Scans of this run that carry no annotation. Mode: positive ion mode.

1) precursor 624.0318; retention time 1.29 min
strong (>30%): 622.029
medium (5-30%): 477.988 540.005
weak (<5%): 558.016

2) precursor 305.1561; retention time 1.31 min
strong (>30%): 305.156
medium (5-30%): 130.050 135.121 136.062 142.038 148.044 149.133 151.023 153.033 162.026 170.061 177.040 180.876 185.087 187.063 199.096 219.914 300.874

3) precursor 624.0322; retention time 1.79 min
strong (>30%): 622.029
medium (5-30%): 540.005
weak (<5%): 477.988 558.016

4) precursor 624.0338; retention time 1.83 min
strong (>30%): 622.029
medium (5-30%): 540.004
weak (<5%): 477.988 558.015

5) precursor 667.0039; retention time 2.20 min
strong (>30%): 622.030
medium (5-30%): 133.058 135.028 159.024 211.137 329.879 339.216 349.964 454.904 475.161 476.006 485.787 489.079 490.060 496.009 540.009 608.319 623.028

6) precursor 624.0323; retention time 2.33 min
strong (>30%): 622.029
medium (5-30%): 540.004
weak (<5%): 477.988

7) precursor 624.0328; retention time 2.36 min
strong (>30%): 622.029
medium (5-30%): 477.989 540.005
weak (<5%): 558.015

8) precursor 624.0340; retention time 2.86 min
strong (>30%): 622.029
medium (5-30%): 477.988 540.005
weak (<5%): 558.017

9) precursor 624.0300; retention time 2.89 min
strong (>30%): 622.029
medium (5-30%): 477.989 540.005
weak (<5%): 558.015

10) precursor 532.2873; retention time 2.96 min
strong (>30%): 175.118 229.127 532.283
medium (5-30%): 129.103 141.104 158.090 185.121 199.197 230.132 246.108 246.148 261.166 285.179 287.140 289.137 313.158 317.145 342.212

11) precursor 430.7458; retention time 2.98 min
strong (>30%): 136.075 155.080 169.133 197.129
medium (5-30%): 127.087 128.073 129.103 130.090 147.112 173.093 193.096 198.139 237.125 248.161 265.123 318.144 401.181 419.191

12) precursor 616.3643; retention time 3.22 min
strong (>30%): 110.072 115.085 147.108 154.033 191.235 211.116 242.195 300.150 317.209 343.167 357.174 457.141 475.988 477.217 477.992 500.962 540.010 547.314

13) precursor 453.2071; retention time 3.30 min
strong (>30%): 453.210
medium (5-30%): 139.077 154.100 169.095 179.065 179.108 180.078 183.078 185.139 195.072 197.127 234.139 283.108 295.188 312.124 316.212 420.176 425.227

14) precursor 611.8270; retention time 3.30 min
strong (>30%): 129.103 155.079 199.111 200.114 204.092 209.094 226.119 227.105 242.177 311.213 339.206 430.191 467.303 548.346 566.357
medium (5-30%): 197.125 240.103 469.313

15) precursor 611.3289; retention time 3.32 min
strong (>30%): 129.101 155.082 187.072 199.106 200.107 226.115 227.102 311.207 498.773 566.362
medium (5-30%): 181.103 202.086 204.099 284.193 461.273 467.289 469.314 567.354

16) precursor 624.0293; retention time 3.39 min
strong (>30%): 622.029
medium (5-30%): 477.988 540.005
weak (<5%): 558.016

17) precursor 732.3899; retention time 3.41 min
strong (>30%): 197.125 283.129 318.147 437.203 438.205 732.387
medium (5-30%): 129.102 136.072 155.079 159.084 169.133 193.092 241.090 340.159 393.253 419.189 422.276 697.324

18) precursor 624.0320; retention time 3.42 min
strong (>30%): 622.029
medium (5-30%): 540.006
weak (<5%): 477.990 558.016

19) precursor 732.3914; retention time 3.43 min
strong (>30%): 155.080 197.128 437.204 732.394
medium (5-30%): 136.075 187.113 198.138 221.095 283.129 296.195 318.146 319.149 336.154 419.192 438.201 439.209 613.323 622.038

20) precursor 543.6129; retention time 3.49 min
strong (>30%): 251.082 497.229
medium (5-30%): 104.055 127.048 129.103 147.118 155.117 162.099 195.079 213.082 226.160 230.111 233.070 277.094 284.130 453.208 455.206 498.220

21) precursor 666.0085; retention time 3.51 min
strong (>30%): 127.087 129.103 155.080 169.100 197.129 199.111 201.069 227.103 248.161 254.152 268.127 312.157 323.170 415.730 450.183 492.771 493.270 543.288

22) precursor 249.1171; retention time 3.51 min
strong (>30%): 115.960 139.050 145.017 161.063 163.025 174.065 183.074 189.043 207.056 233.069
medium (5-30%): 100.990 146.019 148.060 181.033 205.086 209.051 227.104 249.117

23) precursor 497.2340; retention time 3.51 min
strong (>30%): 211.138 497.234
medium (5-30%): 110.076 129.101 136.074 144.082 164.990 167.080 170.050 191.079 197.127 198.127 207.119 217.141 227.099 241.117 305.165 377.225

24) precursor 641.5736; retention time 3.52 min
strong (>30%): 129.102 199.108 216.134 226.119 227.100 256.165 297.192 315.200
medium (5-30%): 130.104 183.147 198.123 209.095 269.124 313.185 316.201 352.159 498.266 611.353

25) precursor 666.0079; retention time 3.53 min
strong (>30%): 129.102 155.083 169.096 169.134 197.129 199.107 227.104 248.159 250.116 254.148 268.130 323.172 326.174 416.235 468.199 492.774 493.275 622.022

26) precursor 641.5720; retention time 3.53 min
strong (>30%): 129.102 199.107 216.134 226.119 227.105 315.201
medium (5-30%): 115.087 198.122 230.150 256.164 269.123 297.192 325.147 370.168 481.235 498.265 594.334 611.342

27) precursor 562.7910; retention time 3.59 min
strong (>30%): 129.099 136.073 155.078 437.200
medium (5-30%): 130.100 137.077 169.134 192.099 197.123 230.143 237.120 265.113 283.124 290.141 301.138 438.207 489.274 492.277

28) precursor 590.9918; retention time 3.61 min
strong (>30%): 306.991
medium (5-30%): 129.096 307.993 308.987 359.133
weak (<5%): 155.078 285.007 287.001

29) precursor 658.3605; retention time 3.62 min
strong (>30%): 129.097 156.004 199.099 212.128 624.930 658.366
medium (5-30%): 127.084 136.063 140.008 197.121 198.120 209.082 225.116 227.095 253.157 260.144 392.913 622.925

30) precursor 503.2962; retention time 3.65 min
strong (>30%): 133.083 177.107
medium (5-30%): 101.109 129.100 134.085 139.185 156.011 175.116 178.112 187.071 201.116 209.082 213.084 224.108 306.992 317.097 399.229 500.247

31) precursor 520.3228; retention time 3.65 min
strong (>30%): 133.083 177.109 503.293
medium (5-30%): 113.064 117.089 120.079 129.102 131.064 134.085 136.075 175.092 178.112 201.115 221.132 222.135 265.160 283.171 459.276

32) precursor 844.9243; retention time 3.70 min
strong (>30%): 129.103 198.128 216.132 226.117 227.100 315.201
medium (5-30%): 185.094 197.133 199.111 257.167 269.125 297.192 316.210 341.182 370.170 377.148 499.251 540.324

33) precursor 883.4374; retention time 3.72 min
strong (>30%): 199.109 227.105 755.384 883.436
medium (5-30%): 169.133 173.073 197.128 228.102 258.142 326.173 385.201 486.244 609.282 620.826 721.362 721.863 755.391 833.906

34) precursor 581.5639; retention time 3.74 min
strong (>30%): 129.102 199.110 227.102
medium (5-30%): 116.072 136.076 155.082 187.069 213.087 215.139 228.169 230.149 242.078 242.114 353.135 399.152 419.203 428.275 455.267

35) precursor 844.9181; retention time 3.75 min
strong (>30%): 129.101 198.121 216.133 226.117 227.103 315.201
medium (5-30%): 183.147 199.103 257.164 269.124 273.113 297.184 298.187 316.200 325.144 359.145 499.260 540.319

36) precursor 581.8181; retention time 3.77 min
strong (>30%): 129.101 227.101
medium (5-30%): 110.070 136.077 155.083 187.072 195.117 199.107 210.164 213.085 228.167 231.120 318.138 326.175 401.175 419.188 476.254 547.287

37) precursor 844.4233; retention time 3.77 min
strong (>30%): 129.102 198.123 199.104 216.133 226.119 297.192 315.203
medium (5-30%): 130.105 183.146 217.140 227.106 244.127 316.105 377.146 516.800 611.363 713.336 844.417

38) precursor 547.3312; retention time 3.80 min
strong (>30%): 133.086 177.114
medium (5-30%): 120.078 129.102 157.135 159.103 175.093 178.119 197.134 213.089 215.142 221.139 226.157 230.118 258.137 265.158 423.201 456.213

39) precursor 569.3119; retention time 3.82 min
strong (>30%): 569.313
weak (<5%): 129.102 155.078 157.090 158.086 173.089 183.064 186.089 196.017 199.916 227.093 230.163 246.123 272.173 274.117 311.201 413.119 543.313

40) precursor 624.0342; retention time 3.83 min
strong (>30%): 622.029
medium (5-30%): 477.988 540.006
weak (<5%): 558.016

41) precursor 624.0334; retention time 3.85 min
strong (>30%): 622.029
medium (5-30%): 477.988 540.006
weak (<5%): 558.015

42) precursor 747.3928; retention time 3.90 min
strong (>30%): 129.102 155.080 199.109 226.115 230.154 250.116 256.168 323.173 341.190 370.699 393.213 492.281 547.290 643.336 740.389 741.397
medium (5-30%): 136.074 493.277

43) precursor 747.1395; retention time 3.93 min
strong (>30%): 129.102 227.101 370.700 371.203 393.211 492.279 740.390 741.400
medium (5-30%): 136.075 155.081 250.114 258.147 323.171 474.273 586.324 643.338 646.354 688.407

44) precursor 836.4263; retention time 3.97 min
strong (>30%): 129.101 169.133 198.123 199.107 216.133 227.103 315.203 403.220
medium (5-30%): 136.074 155.082 197.128 226.117 256.168 297.194 611.349 646.363 737.854 738.368

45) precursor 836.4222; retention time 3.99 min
strong (>30%): 129.102 136.075 169.134 197.129 199.109 216.132 227.102 315.199 646.355
medium (5-30%): 115.090 198.121 226.118 281.162 316.205 352.167 403.222 437.227 737.858

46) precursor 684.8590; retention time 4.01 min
strong (>30%): 120.080 129.102 186.089 187.071 199.107 204.097 217.133 226.118 227.102 245.129 311.206 337.150 355.161 374.171 430.192 548.355 566.363 684.851

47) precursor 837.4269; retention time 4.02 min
strong (>30%): 129.102 199.107 226.113 315.202
medium (5-30%): 127.084 169.131 170.149 183.148 194.133 201.086 209.120 230.147 256.167 297.195 326.178 331.121 374.183 755.394

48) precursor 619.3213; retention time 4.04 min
strong (>30%): 393.970 477.989 540.006 558.015
medium (5-30%): 269.938 289.942 290.928 291.941 331.954 351.961 353.954 391.974 413.975 415.973 455.985 457.982 475.993 541.008

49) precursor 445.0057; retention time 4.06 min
strong (>30%): 110.071 129.101 130.088 143.079 213.086 223.158 226.156 283.182
medium (5-30%): 120.080 127.087 155.081 185.093 187.107 191.084 192.083 251.150 265.172 427.173

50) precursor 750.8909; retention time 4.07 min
strong (>30%): 129.102 136.077 167.081 169.133 185.095 199.105 227.103 237.117 323.165 375.202 378.198 378.696 393.209 427.156 447.267 492.274 547.287 658.333

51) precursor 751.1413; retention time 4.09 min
strong (>30%): 129.102 136.079 155.080 183.153 197.132 227.099 230.148 393.208 492.283 493.296 646.345 688.417
medium (5-30%): 116.071 141.106 199.107 240.141 268.129 282.142

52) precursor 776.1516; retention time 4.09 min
strong (>30%): 129.102 227.102 393.213 428.723 429.224 492.278
medium (5-30%): 136.075 155.084 159.070 167.111 169.130 237.125 250.117 369.179 466.221 474.269 646.371 689.398

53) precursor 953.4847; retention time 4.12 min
strong (>30%): 129.101 147.075 272.124 290.135 323.175 458.222 492.278 612.307 613.303 688.403 713.331
medium (5-30%): 130.051 155.080 252.131 273.126 324.169 342.188 466.233

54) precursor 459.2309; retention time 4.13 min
strong (>30%): 110.069 120.080 136.074 166.085 237.124 364.123 382.140
medium (5-30%): 129.101 147.074 162.105 166.059 207.117 225.099 226.163 253.094 258.145 318.180 344.145

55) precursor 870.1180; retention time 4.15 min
strong (>30%): 129.101 169.134 183.148 197.129 226.118 296.195 755.393
medium (5-30%): 155.082 170.134 183.113 198.130 199.112 200.106 338.169 419.194 547.283 628.318 721.346

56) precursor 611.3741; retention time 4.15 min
strong (>30%): 183.149 211.144 310.211
medium (5-30%): 110.070 116.070 120.079 129.100 159.113 187.103 195.119 199.108 212.148 213.094 311.213 369.254 379.232 397.245 425.278

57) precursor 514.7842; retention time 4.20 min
strong (>30%): 129.103 187.108 215.102 226.153 246.183 343.232 357.245
medium (5-30%): 110.067 145.060 199.111 216.107 240.125 272.126 284.116 284.125 285.127 288.073 311.139

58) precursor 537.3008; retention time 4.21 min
strong (>30%): 129.101 187.073 389.258
medium (5-30%): 120.083 136.073 197.163 199.108 226.119 226.159 227.100 308.176 310.168 311.206 339.199 341.228 395.153 430.196 467.284

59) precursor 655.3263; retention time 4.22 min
strong (>30%): 110.068 116.070 120.079 129.102 156.076 181.096 182.100 199.107 209.093 223.108 258.087 356.140 457.213 467.210
medium (5-30%): 167.094 310.172 370.161 456.726

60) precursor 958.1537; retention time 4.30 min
strong (>30%): 129.101 162.075 287.122 323.178 474.278 492.280 627.297
medium (5-30%): 116.071 195.115 273.112 305.133 393.212 438.232 473.216 493.294 628.298 667.894 728.343

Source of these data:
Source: Homo sapiens
MS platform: maXis
Preparation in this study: 2013 protocol into aqueous and organic fractions; UPLC-QTOF MS on a maXis instrument.
Method: aqueous extract, maXis
Material: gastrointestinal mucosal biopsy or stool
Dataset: Human dataset
Tags: Human, Gastrointestinal tract
